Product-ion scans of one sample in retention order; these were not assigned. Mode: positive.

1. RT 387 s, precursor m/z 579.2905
104.1071:9 128.0667:10 155.0874:9 158.9652:8 195.0067:10 214.9287:9 230.9930:24 241.1261:9 249.0042:18 340.8186:11 341.0448:18 343.0303:9 353.2642:100 353.3320:9 354.2729:14 355.2716:23 376.9090:8 391.3125:13 392.2999:13 395.2650:9 402.8604:11 422.8632:11 424.8463:8 445.2888:8 446.3183:9 459.8523:12 463.1529:8 480.4343:12 484.8063:8 498.0412:10 507.3802:11 521.3311:11 562.2878:8 571.0901:10 576.3900:23 577.3920:27

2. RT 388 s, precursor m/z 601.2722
120.9897:17 137.0193:14 210.0060:13 221.1703:11 272.9996:14 284.0189:18 287.1601:19 292.9456:15 335.1513:16 335.2315:13 343.0340:40 360.0213:12 377.0249:12 378.3438:16 387.2994:11 419.0455:16 422.2250:11 422.8673:15 424.8257:12 427.0355:24 428.9747:15 431.3232:16 441.3040:15 451.4962:20 452.7699:10 465.7949:11 496.5323:21 505.9557:10 507.2010:13 509.2378:16 518.4135:13 535.7614:10 541.1691:14 561.1323:14 567.8180:21 601.2633:100

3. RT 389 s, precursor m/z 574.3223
95.0847:8 98.9850:25 104.1096:27 105.0713:10 106.0532:14 119.0866:9 131.0845:24 133.1045:18 147.1181:11 151.1449:8 155.0133:13 165.1644:9 173.0224:41 173.1391:14 175.1471:23 184.0753:100 189.1649:10 196.0399:12 203.1871:8 205.1959:14 217.1937:14 240.1044:12 259.1203:8 260.0570:28 282.9701:8 297.2571:17 298.2603:10 315.2673:17 316.2694:14 334.2833:8 389.3059:100 390.3058:34 402.2971:18 513.2340:13 554.3816:10 572.3738:11

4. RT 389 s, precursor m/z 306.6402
95.0857:26 104.1099:46 105.0721:18 107.0860:30 130.0268:17 136.9325:63 140.9302:27 150.9786:16 154.9397:31 162.9460:31 184.0762:49 192.9595:100 203.1796:17 205.9593:19 210.0464:16 210.9673:61 211.9782:23 216.9881:16 220.0885:19 228.9734:69 229.9785:24 230.9939:16 239.0817:19 263.0917:17 264.9122:17 275.0058:17 275.1411:24 283.0304:16 289.0217:23 291.1296:17 296.0536:24 303.0267:16

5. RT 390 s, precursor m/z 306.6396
93.0712:14 104.1102:24 107.0875:23 112.9943:15 117.0665:14 118.0743:14 118.9226:22 119.0896:21 121.1007:22 123.0827:13 125.0027:13 136.9320:100 145.1070:32 154.0681:14 154.9428:43 159.1159:16 162.9464:15 163.1527:17 163.9467:13 168.0492:17 172.9519:24 184.0762:33 186.9197:14 192.9589:41 193.0337:16 197.0470:22 198.1296:14 205.0721:14 210.9663:84 219.0211:14 228.9773:32 246.1898:14 249.1809:18 253.1200:14 258.9090:16 266.1187:14

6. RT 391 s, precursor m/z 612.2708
151.0178:11 155.0255:11 192.9591:10 226.9495:14 236.9785:10 338.3068:10 346.9117:14 365.9897:9 371.2296:11 380.2471:9 406.3674:11 427.2784:13 435.1510:12 442.0320:10 452.8464:12 465.5032:11 477.0469:9 483.5323:11 490.8064:10 506.8428:13 506.9010:16 507.2150:100 507.2973:11 507.7393:11 508.2218:38 509.2119:11 509.2696:9 509.7862:13 511.2026:10 513.2024:17 519.2660:9 525.2316:54 526.2307:27 535.6281:10 554.3084:12 580.2056:11

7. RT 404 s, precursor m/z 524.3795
105.1126:11 124.0760:10 124.9442:14 125.0032:12 160.0082:13 184.0742:100 185.0763:11 192.1415:11 216.9905:11 246.0460:10 258.1120:8 262.9206:10 272.9173:9 280.9616:6 320.9645:7 336.8732:11 371.1626:10 378.8742:9 384.8593:12 386.7708:13 387.1506:14 394.8280:5 404.8760:8 408.2025:9 413.2724:8 415.1923:9 416.8403:8 442.4837:11 460.1468:11 461.8218:14 462.1340:8 479.7845:7 481.1499:8

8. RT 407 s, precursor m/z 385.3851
109.1043:8 119.0931:9 154.9490:9 163.0234:6 164.9730:8 191.0072:12 214.9146:7 222.1427:8 235.1291:7 239.1222:9 247.8825:11 248.2367:6 249.2568:6 252.1368:8 261.8800:9 267.0875:11 274.8943:5 275.1484:8 294.8638:9 296.1912:8 301.8764:9 304.8401:8 314.2163:7 322.1645:6 323.2191:8 324.3281:100 325.3336:26 327.1812:9 328.3846:6 330.9211:6 336.8741:10 336.9216:9 340.1548:11 342.9059:7 347.1051:6 383.2691:10

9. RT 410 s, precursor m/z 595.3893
136.0080:11 168.0648:19 220.9487:16 238.9743:14 273.1940:13 279.2301:13 294.9216:11 320.1811:10 324.8774:17 334.8604:8 361.1367:15 367.4420:13 394.8879:15 404.8086:11 430.8322:11 431.1131:16 439.8176:23 457.3130:19 459.7933:14 471.9795:11 473.3145:10 473.3497:12 486.3727:12 486.8160:13 493.7432:12 494.7917:10 498.7972:10 509.2520:10 511.2210:13 529.0761:9 546.3442:9 562.0764:16 567.8805:18 592.2474:9 592.4411:11 595.3830:100

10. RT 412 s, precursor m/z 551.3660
97.0666:65 104.1113:49 124.9999:77 150.9762:77 184.0756:77 185.0796:56 195.0001:91 209.1908:84 215.1039:58 239.1402:53 270.3232:49 276.1986:68 293.2831:96 310.9189:48 328.9829:56 330.9133:60 335.1079:61 342.8758:66 350.9041:49 357.0221:58 367.3250:61 368.3273:78 369.0916:78 372.2526:51 392.1833:78 398.7767:83 398.8835:69 415.8782:58 461.2668:58 466.8524:52 468.7895:57 477.7470:94 487.2944:49 498.2148:55 510.0199:56 548.2993:100

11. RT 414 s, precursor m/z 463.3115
136.9353:26 155.0104:35 155.0773:28 176.9879:23 191.0643:32 194.9822:20 201.1663:35 214.9139:29 215.0948:40 270.9186:20 283.9147:31 288.9331:26 292.9216:44 294.3182:100 312.3217:28 315.8648:27 337.1551:30 351.2318:22 356.0821:34 358.8854:32 365.8597:30 367.7922:32 369.0719:25 371.8490:24 372.8744:19 381.1125:21 383.1860:15 389.2481:26 392.2910:31 393.6660:16 395.9318:21 401.1682:25 420.8151:25 433.1973:27 436.8646:26 443.1451:28

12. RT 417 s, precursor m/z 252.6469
102.9284:5 118.9222:59 122.9151:6 124.0230:5 136.9332:100 136.9555:11 145.9426:5 146.9509:7 151.1133:7 154.9431:36 168.9354:7 172.9538:18 174.9451:12 175.9583:9 176.9617:6 179.9153:6 180.9605:7 186.9716:6 190.9740:6 192.9610:9 193.9655:5 194.9776:10 196.1264:7 198.9677:14 206.0310:7 207.9474:5 210.9690:8 211.9749:6 212.9866:9 225.0857:6 228.9538:5 231.0060:7 235.1533:7 235.1724:6 238.9158:7 239.9166:5

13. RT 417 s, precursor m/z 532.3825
104.1093:31 125.9988:6 135.0072:4 146.9838:9 190.0126:5 198.9711:4 206.0017:6 206.0510:4 218.9812:8 240.0399:6 240.9975:4 247.2372:5 254.2899:5 262.0233:7 286.8739:5 293.1948:5 294.3182:5 377.0340:5 381.8401:5 390.2627:4 394.7970:5 427.2500:5 429.2827:6 443.2173:4 443.7286:4 459.9000:5 463.2503:7 467.3216:5 471.2794:4 473.3006:100 473.3987:5 474.3051:35 475.3150:8 485.2585:5 486.2564:4 488.3058:4

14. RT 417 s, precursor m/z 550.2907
104.1078:15 136.9350:11 161.9655:15 162.9422:8 173.0205:12 179.9687:14 184.0739:16 191.9901:9 242.0452:10 254.0128:10 294.3170:9 295.3148:9 306.0118:10 333.1256:10 335.2247:8 359.1388:10 367.3202:33 367.4038:12 368.3239:8 380.3167:22 439.2251:9 443.2251:23 461.2316:100 462.2333:38 463.2391:18 479.2427:59 479.3321:8 479.5456:13 480.2514:30 481.2467:11 485.2293:8 495.7973:9 504.2732:36 505.2755:15 506.2850:9 508.4216:9

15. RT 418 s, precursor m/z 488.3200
120.9678:10 145.9989:8 176.9933:61 177.9963:4 195.0043:8 295.3152:5 365.3055:7 366.3115:3 427.2560:10 428.2602:4 445.2695:100 446.2735:18 461.2329:3

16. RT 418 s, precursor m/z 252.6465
97.0666:15 101.9558:10 117.9964:11 118.9227:63 124.0162:9 136.9315:100 137.9691:14 140.9302:10 154.9431:67 158.9677:11 169.9131:9 172.9525:20 173.9328:10 174.9448:23 175.9544:11 176.9589:14 182.0542:16 186.1152:15 192.9551:17 193.9638:9 194.9296:11 194.9732:14 207.0346:10 209.0813:10 210.9646:9 211.1381:9 211.9834:10 215.0775:11 226.9344:10 226.9704:13 228.9776:12 230.9271:15 234.9333:12 236.9509:9 247.0366:9 248.9421:10

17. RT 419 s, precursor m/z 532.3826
104.1076:45 105.1084:5 124.0760:5 146.9907:7 152.9953:6 164.9982:5 204.0047:6 218.9798:16 227.0633:5 236.9996:6 241.0026:5 262.0244:5 300.9221:5 312.3170:6 313.3237:5 324.9739:5 335.1187:5 340.8408:6 358.1434:5 377.2183:6 388.8403:5 394.3814:6 431.8153:7 442.4587:5 445.2553:6 446.2637:5 455.7944:5 468.2174:6 473.2999:100 474.3011:30 475.2814:7 476.3081:6 489.2555:6 510.3883:5 523.8016:6 532.3769:19

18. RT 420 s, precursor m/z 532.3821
104.1098:25 105.1168:13 106.0656:8 125.0199:10 146.9822:10 147.1228:14 185.9930:9 205.9907:12 207.9979:14 212.0297:10 238.0335:8 249.1557:14 262.9239:10 264.0740:11 283.1007:13 308.3099:11 313.8664:11 315.2006:8 318.8650:9 324.9452:9 364.8330:9 366.9153:8 399.2536:11 405.2407:9 414.8357:10 419.1923:9 444.4662:9 471.2745:9 471.3047:10 472.2903:14 473.3010:100 474.3048:33 476.8207:11 491.2560:14 506.3096:10 532.3844:11

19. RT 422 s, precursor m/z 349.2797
91.0606:4 109.0665:11 121.1034:3 123.0830:16 123.1244:4 124.0869:4 125.0932:4 135.0811:9 136.0938:3 137.0970:3 139.0298:3 163.1203:4 179.1429:100 180.1465:11 181.9761:3 186.1393:3 193.1579:9 207.1746:4 214.9196:4 215.1414:3 224.0711:3 252.1706:3 283.1551:5 293.2068:8 331.2603:6 349.2745:7

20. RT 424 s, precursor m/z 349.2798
97.0803:7 97.1018:7 105.0730:10 109.0648:20 111.0815:12 113.0661:7 119.0885:14 123.0820:100 123.1153:19 126.0992:7 131.0864:7 134.1044:7 135.0844:8 135.1176:12 143.0882:7 145.1002:18 147.1166:12 149.1015:7 149.1319:10 151.1485:9 159.1170:11 161.1407:7 163.1475:7 175.1474:8 177.1310:12 179.1435:77 180.1452:19 185.1390:7 205.1917:8 233.1917:8 264.2033:8 274.9067:7 275.1975:9 293.2105:92 294.2183:30 307.2280:8

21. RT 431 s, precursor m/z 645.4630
104.1079:60 132.1050:17 133.1132:11 178.1107:11 184.0755:13 313.1586:12 342.2094:16 347.2123:16 351.2550:10 361.1897:9 372.9367:11 387.0573:14 392.3689:12 392.8500:7 406.9457:12 438.8457:7 442.8446:7 478.3306:9 485.8112:12 492.8239:10 510.1598:8 510.2676:15 510.8118:11 523.8570:7 534.7723:11 534.8597:8 560.7656:7 576.8077:8 584.4997:16 590.8390:11 607.3811:9 620.6612:8 622.7503:9 642.7943:8 642.9810:13 645.4565:100

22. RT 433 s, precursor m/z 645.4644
104.1091:100 132.1025:12 183.1248:9 227.1867:14 262.1408:11 273.1547:9 288.9170:11 290.9332:9 293.1779:12 304.9073:15 315.1693:14 316.1735:16 319.2249:14 328.9292:14 400.8305:14 442.8447:9 445.1175:9 457.7687:18 489.1595:14 489.7803:9 492.8240:10 493.8495:14 494.8230:10 500.8174:9 513.8300:14 517.7667:10 527.0779:9 528.8018:17 531.7623:10 560.7610:10 571.2149:8 584.9233:12 585.7515:9 586.3392:10 626.4011:11 638.9052:9

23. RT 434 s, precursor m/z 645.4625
104.1094:68 132.1031:100 153.0473:23 218.1651:29 223.1522:31 288.9271:27 295.1918:15 298.9305:19 301.2058:29 309.1987:20 355.8727:24 440.8743:28 461.3267:22 462.8283:23 467.1541:24 467.7995:29 474.7595:33 484.8511:25 494.8052:22 500.8307:15 512.2342:34 523.8160:15 526.2831:29 538.7792:21 546.2933:19 554.9793:17 556.8093:23 557.1756:18 575.4225:17 584.7452:22 623.1080:25 627.1334:22 638.6989:15 638.8598:16 643.3107:28 643.5212:19

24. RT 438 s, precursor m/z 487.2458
139.0513:13 158.9654:10 177.0041:11 181.0783:10 201.0340:13 215.0661:14 216.9703:11 225.0737:8 259.1013:13 270.8831:9 282.9169:8 288.0987:12 291.2216:10 294.8990:11 295.9066:12 304.2492:13 307.8387:10 315.1450:14 326.9072:12 351.2026:14 354.2113:10 358.8333:8 364.9893:14 367.1980:100 368.2002:47 369.2027:8 371.8613:8 374.2136:10 375.1960:12 375.2924:12 376.8129:9 401.1690:11 419.8408:12 423.2072:8 436.8467:9 450.3008:9

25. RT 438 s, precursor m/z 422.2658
129.0394:13 146.9878:10 149.0167:11 155.0628:10 218.9299:13 219.1331:8 220.9410:12 221.1210:18 222.1217:12 223.1521:14 242.2898:9 258.8963:10 277.1323:10 288.9254:12 292.9003:10 297.8853:9 308.9116:9 309.1600:11 311.1753:9 311.2525:10 332.1927:8 336.8152:10 339.1971:11 345.8674:11 354.8896:12 367.1958:25 372.1990:10 374.9994:13 385.2645:9 386.0789:14 386.2727:18 391.9156:11 398.2605:11 403.2822:100 404.2799:22 405.2932:8

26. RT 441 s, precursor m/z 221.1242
91.0547:13 93.0715:18 97.9713:16 98.9766:16 105.0731:30 110.0394:15 112.9913:46 115.0576:22 117.0723:21 119.0906:19 122.0361:15 125.0555:14 128.9240:12 129.0708:20 130.0744:28 131.0038:100 132.0886:12 133.0326:12 134.9472:12 135.0255:13 137.1008:12 140.9632:19 141.9597:13 142.0997:13 145.1069:21 149.0125:30 156.1475:12 157.0191:13 158.9697:21 160.1278:13 161.0117:13 175.0922:14 176.9789:12 179.9791:15 182.0246:12 187.0147:12

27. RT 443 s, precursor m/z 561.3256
105.0759:19 121.0991:16 135.0047:21 135.1180:20 145.0661:17 153.1602:17 176.9932:19 195.0049:100 196.0090:18 221.0193:17 230.1051:16 275.2631:17 288.9163:12 293.1261:17 309.0755:17 311.2134:10 313.2107:15 314.8754:13 364.8632:10 367.3212:42 368.3192:10 369.3435:12 389.2993:11 398.8478:11 400.8415:15 404.8199:11 411.3366:16 419.7463:11 423.2437:18 430.8107:11 451.7963:9 457.7421:9 516.7742:12 544.1730:17 559.3445:13 559.3995:15

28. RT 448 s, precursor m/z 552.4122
104.1076:37 104.1239:11 109.1040:8 124.9999:7 135.0024:6 158.9652:10 184.0740:100 186.0771:7 193.0945:10 199.0438:10 200.0418:12 210.0724:7 230.0177:6 237.1561:6 258.1159:10 266.9243:10 293.1330:7 316.8846:9 317.1397:8 319.2092:7 347.1969:6 369.3437:8 370.3503:10 423.2153:9 427.2864:8 429.8077:7 442.2242:12 443.2166:9 444.2437:8 446.8061:8 467.2650:10 532.2800:6 534.3927:10 535.3953:17 536.3926:9 550.4586:6

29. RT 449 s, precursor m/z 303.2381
62.9685:17 91.0564:18 93.0710:28 94.0725:21 95.0858:17 105.0708:53 106.0749:17 107.0876:37 110.1062:17 113.0622:18 117.0753:17 119.0875:99 120.0893:22 121.1013:48 122.1043:17 130.0812:19 131.0846:39 133.1021:100 141.0719:34 143.0911:21 145.1025:57 146.1045:20 147.1179:34 151.1106:16 157.1040:24 159.1172:52 161.0950:30 161.1336:56 171.1186:31 173.1352:25 174.1333:18 184.1189:18 201.1297:28 201.1613:24 202.1697:17 221.1563:25

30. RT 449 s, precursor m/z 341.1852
110.9767:11 112.9927:9 119.0840:8 123.0158:7 133.1071:8 135.0093:8 137.0309:7 145.0325:8 153.0224:11 158.0982:7 159.0455:8 171.0353:12 173.0572:7 174.0719:8 174.1559:8 184.1249:8 187.0448:8 189.0452:14 193.0519:9 199.0700:8 199.0824:7 201.1212:10 205.0530:17 208.0810:8 212.0702:8 229.0787:8 241.0797:8 245.0837:10 251.0944:8 252.0950:7 257.0867:7 261.8439:7 271.1481:7 276.9000:7 339.1622:11 341.1821:100

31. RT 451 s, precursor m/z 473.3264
105.0704:5 109.1028:4 117.0686:4 119.0859:6 121.1044:7 133.1026:5 137.1008:4 147.0842:4 158.9652:4 159.1160:4 163.1526:4 173.0965:4 175.1527:8 179.1124:4 184.1196:4 189.1648:8 191.1085:4 201.1260:4 203.1415:4 205.0492:6 207.0700:4 215.1446:4 221.1511:5 243.1794:4 303.2319:5 304.2384:6 341.1802:100 342.1848:17 343.1847:4 345.1714:9 347.1956:4 355.1441:4 359.1897:16 360.1875:4 409.1625:4 471.1371:4

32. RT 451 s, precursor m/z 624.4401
105.0780:12 119.0841:9 121.1081:12 129.0709:9 134.1021:11 161.1321:19 173.1349:12 175.1520:18 179.1071:13 181.1182:9 191.1415:9 241.1972:9 257.1889:11 261.1456:12 267.2104:18 287.1668:11 288.9164:12 297.1708:13 303.2317:37 304.2351:10 323.2469:9 325.2025:19 341.1779:100 342.1784:43 343.1948:20 345.1708:10 359.1906:19 371.1090:10 405.2245:13 537.0796:9 544.7630:9 565.4068:12 579.2852:9 597.1337:10 621.4240:11 622.0187:20

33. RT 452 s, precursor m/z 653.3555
109.1031:13 181.1290:15 211.1495:12 220.1267:14 309.1685:10 311.1850:14 314.1554:10 347.1896:10 348.2002:11 368.1550:11 398.2281:13 420.2123:11 434.2340:11 462.2537:11 501.2536:10 521.2825:13 531.3249:19 549.3292:17 553.3311:15 554.3286:11 558.2964:14 561.2814:18 575.3128:100 576.3162:45 577.3189:29 591.3527:12 592.3551:16 593.3253:79 594.3245:29 595.3258:12 609.3519:28 617.3127:11 618.3387:13 635.3331:78 636.3351:30 637.3370:12

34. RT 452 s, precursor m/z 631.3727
107.0861:32 109.1023:31 117.0704:33 121.0662:27 121.1026:45 133.1030:30 143.0854:30 147.1151:38 149.0612:36 149.0972:97 157.1030:42 159.1192:33 163.1138:33 171.1187:52 181.1233:30 185.1338:33 187.1111:28 195.1181:33 196.1251:39 197.1335:42 211.1479:100 212.1512:28 215.1459:40 233.1237:27 235.1508:28 237.1635:62 239.1453:28 241.1612:30 261.1640:41 293.1506:28 319.2064:58 373.2131:30 397.2152:29 535.3203:39 553.3296:73 554.3299:29

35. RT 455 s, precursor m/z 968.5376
335.2574:34 336.2636:13 337.1034:31 337.2431:15 337.2687:26 338.1090:17 338.1749:10 339.2533:13 339.2957:14 339.3287:11 341.1532:12 341.2046:15 342.1022:16 365.0954:12 365.2703:16 403.2920:10 653.2345:10 653.3447:100 653.4041:14 653.6822:10 653.8141:16 653.8233:14 653.8484:39 654.3509:60 654.8479:12 655.3481:22 659.0562:11 659.3065:10 669.1852:15 763.0855:10 805.0094:12 827.2043:17 860.9692:12 868.3074:10 904.6876:15 912.8408:11

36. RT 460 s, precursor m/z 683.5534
158.9687:9 162.0562:6 183.9521:6 184.0709:8 185.0821:11 225.0047:11 231.1478:7 309.8912:7 313.1614:7 350.1399:5 350.8962:9 352.2471:9 353.0057:8 353.2039:7 353.2661:100 353.4025:7 353.6729:8 354.2656:38 355.1890:5 355.2180:29 355.2776:18 356.2137:7 367.8228:6 399.3329:5 403.2717:6 430.8107:9 438.8823:6 471.1834:5 480.2073:5 492.8228:9 497.1620:7 512.1339:8 585.4033:8 592.3480:7 619.0842:7 680.4911:7

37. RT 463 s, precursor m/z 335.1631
128.0621:32 163.1169:19 177.0541:18 182.1132:30 184.1350:38 188.9001:28 189.0916:19 202.8748:17 205.0947:18 219.1092:36 221.1258:33 224.1285:100 231.0661:24 238.1685:29 249.0801:24 258.8817:24 268.8655:21 271.9089:27 278.8905:24 281.0983:30 293.1806:53 294.9047:26 295.1911:27 295.9096:18 296.9101:21 311.1930:22 312.1937:27 312.9125:65 313.1896:32 313.9191:22 329.0909:27 329.2028:18 330.9347:32 331.2388:24 333.2194:26 333.2812:22

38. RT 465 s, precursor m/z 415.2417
112.9920:34 119.0124:11 131.0021:13 131.0295:15 149.0117:13 165.1209:14 171.0108:16 178.0168:15 207.1033:11 215.0921:11 231.1237:12 233.1978:23 263.8638:18 271.8729:13 276.8869:16 293.1944:10 294.8734:12 295.1969:90 296.1979:27 313.2054:100 314.2095:48 318.8823:14 331.2166:33 332.2172:14 333.2160:11 334.2303:13 335.2134:17 343.2036:10 352.9125:14 369.2163:13 369.9789:12 394.8004:12 400.2364:12 413.2482:13 413.2820:19 413.3238:15

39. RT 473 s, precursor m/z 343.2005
93.0734:37 95.0886:44 101.0627:38 105.0019:44 108.0941:48 110.9782:83 121.0664:61 123.0871:50 133.0373:41 151.0202:39 153.0253:63 158.0358:38 163.0434:50 165.0219:100 166.0283:100 167.0352:42 175.0876:39 183.0411:38 184.0358:63 189.0371:37 193.0549:60 195.0658:40 199.1422:43 202.0589:47 203.1785:38 205.0558:83 209.0440:42 211.0604:56 215.1156:37 223.0598:57 225.0885:45 235.0936:45 236.9081:43 263.0988:40 277.1056:42 325.1858:43

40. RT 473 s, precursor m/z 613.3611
109.1041:25 119.0863:22 121.1017:38 147.1172:21 149.0633:37 150.0972:22 157.1018:22 171.1189:34 181.1223:23 197.0990:26 199.1530:27 211.1488:100 220.1240:21 223.1496:33 225.1234:26 225.1621:42 227.1114:32 235.1488:35 241.1205:33 261.1705:22 275.1356:29 275.1755:24 277.1594:34 277.1994:22 283.1495:28 309.1598:21 315.1532:25 319.2100:37 349.2143:31 351.2079:21 353.1865:26 373.2188:21 385.2195:27 411.1825:44 553.3314:46 554.3358:26

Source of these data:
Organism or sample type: Acropora yongei
Instrument: maXis
Material: coral tissue extract
Method: C18 UPLC, positive ESI, maXis Q-TOF
Extract: 70% methanol
Project: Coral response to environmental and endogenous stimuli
